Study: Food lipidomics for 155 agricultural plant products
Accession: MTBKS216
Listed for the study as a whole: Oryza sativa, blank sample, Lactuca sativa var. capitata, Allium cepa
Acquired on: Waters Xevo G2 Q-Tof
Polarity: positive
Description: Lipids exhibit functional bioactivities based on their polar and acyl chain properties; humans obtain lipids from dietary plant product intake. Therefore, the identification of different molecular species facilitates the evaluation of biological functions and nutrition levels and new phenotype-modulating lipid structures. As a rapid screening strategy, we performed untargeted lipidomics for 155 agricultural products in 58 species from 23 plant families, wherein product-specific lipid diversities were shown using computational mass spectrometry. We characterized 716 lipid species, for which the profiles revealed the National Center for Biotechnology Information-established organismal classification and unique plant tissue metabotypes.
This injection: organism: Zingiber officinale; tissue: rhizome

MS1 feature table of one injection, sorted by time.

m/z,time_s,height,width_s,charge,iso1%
818.794,563,4.1e2,3,-,-
890.631,563,4.5e2,5,-,-
723.681,563,4.0e2,3,-,-
697.473,563,3.9e2,2,-,-
171.148,563,3.6e2,3,-,-
737.705,564,7.3e2,4,-,-
782.569,564,5.5e2,3,-,-
942.855,564,4.8e2,4,-,-
128.107,564,4.2e2,4,-,-
688.501,564,4.2e2,2,-,-
199.170,564,3.3e2,3,-,-
714.529,564,4.3e2,2,-,-
391.285,564,1.4e3,14,-,-
736.688,564,1.3e3,3,1,51
783.556,564,3.6e2,2,-,-
947.870,565,5.7e2,3,-,-
783.516,565,3.7e2,2,-,-
1372.261,565,1.0e3,3,-,-
111.091,565,5.6e2,4,-,-
1020.893,565,4.7e2,1,-,-
723.697,565,3.6e2,3,-,-
170.129,565,8.9e2,4,-,-
677.607,565,4.0e2,2,-,-
450.361,565,3.5e2,2,-,-
945.859,565,1.3e3,3,-,-
946.882,565,1.1e3,2,-,-
907.839,565,5.9e2,4,-,-
1373.287,565,4.8e2,2,-,-
1371.254,566,1.2e3,3,-,-
722.669,566,5.8e2,2,-,-
1373.260,566,5.3e2,4,-,-
933.850,566,4.5e2,4,-,-
758.568,566,9.4e2,7,-,-
190.958,566,8.7e2,9,-,-
714.497,566,8.6e2,5,-,-
708.665,566,5.0e2,2,-,-
692.516,566,4.0e2,4,-,-
980.695,566,4.0e2,3,-,-
796.719,566,3.6e2,3,-,-
947.883,567,6.5e2,3,-,-
183.147,567,4.6e2,1,-,-
946.866,567,1.1e3,5,-,-
932.844,567,5.8e2,5,-,-
947.897,567,5.6e2,3,-,-
114.093,567,4.9e2,3,-,-
974.862,567,3.4e2,4,-,-
391.277,567,8.8e2,2,-,-
737.695,567,5.0e2,3,-,-
129.104,567,3.5e2,5,-,-
673.477,567,3.5e2,2,-,-
147.931,567,9.9e2,5,-,-
690.502,567,8.8e2,2,-,-
139.125,567,5.9e2,1,-,-
931.859,568,9.8e2,2,1,60
715.518,568,5.5e2,2,-,-
149.932,568,8.6e2,27,-,-
696.643,568,8.0e2,2,-,-
170.132,568,8.0e2,4,-,-
207.162,568,4.1e2,4,-,-
906.824,568,9.7e2,2,-,-
722.675,568,6.2e2,2,-,-
907.851,568,3.6e2,2,-,-
783.539,568,3.6e2,2,-,-
930.849,568,1.7e3,5,1,71
983.735,568,5.4e2,3,-,-
945.878,568,5.1e2,2,-,-
1015.747,568,5.1e2,2,-,-
151.125,568,4.8e2,3,-,-
427.379,568,4.5e2,3,-,-
980.711,569,5.1e2,3,1,65
128.108,569,5.1e2,8,-,-
1372.283,569,4.8e2,2,-,-
690.507,569,1.2e3,2,-,-
736.702,569,5.9e2,3,-,-
1000.732,569,4.4e2,2,-,-
171.151,569,3.8e2,2,-,-
906.841,569,5.2e2,2,-,-
932.859,570,4.8e2,2,-,-
125.108,570,4.8e2,5,-,-
576.519,570,3.7e2,4,-,-
450.344,570,3.6e2,1,-,-
111.092,570,8.8e2,2,-,-
114.089,570,3.7e2,2,-,-
1006.716,570,8.2e2,2,-,-
338.338,570,3.8e2,2,-,-
714.505,571,8.1e2,3,-,-
338.355,571,3.5e2,2,-,-
999.726,571,7.1e2,3,-,-
983.721,571,9.9e2,2,1,42
183.147,571,3.8e2,5,-,-
1015.758,572,9.1e2,2,-,-
155.121,572,4.5e2,3,-,-
982.726,572,1.2e3,8,1,58
575.505,572,1.0e3,10,-,-
190.956,572,6.0e2,1,-,-
998.723,572,4.3e2,2,-,-
392.290,572,3.8e2,2,-,-
142.124,572,3.9e2,3,-,-
718.540,572,3.4e2,1,-,-
151.125,573,4.8e2,5,-,-
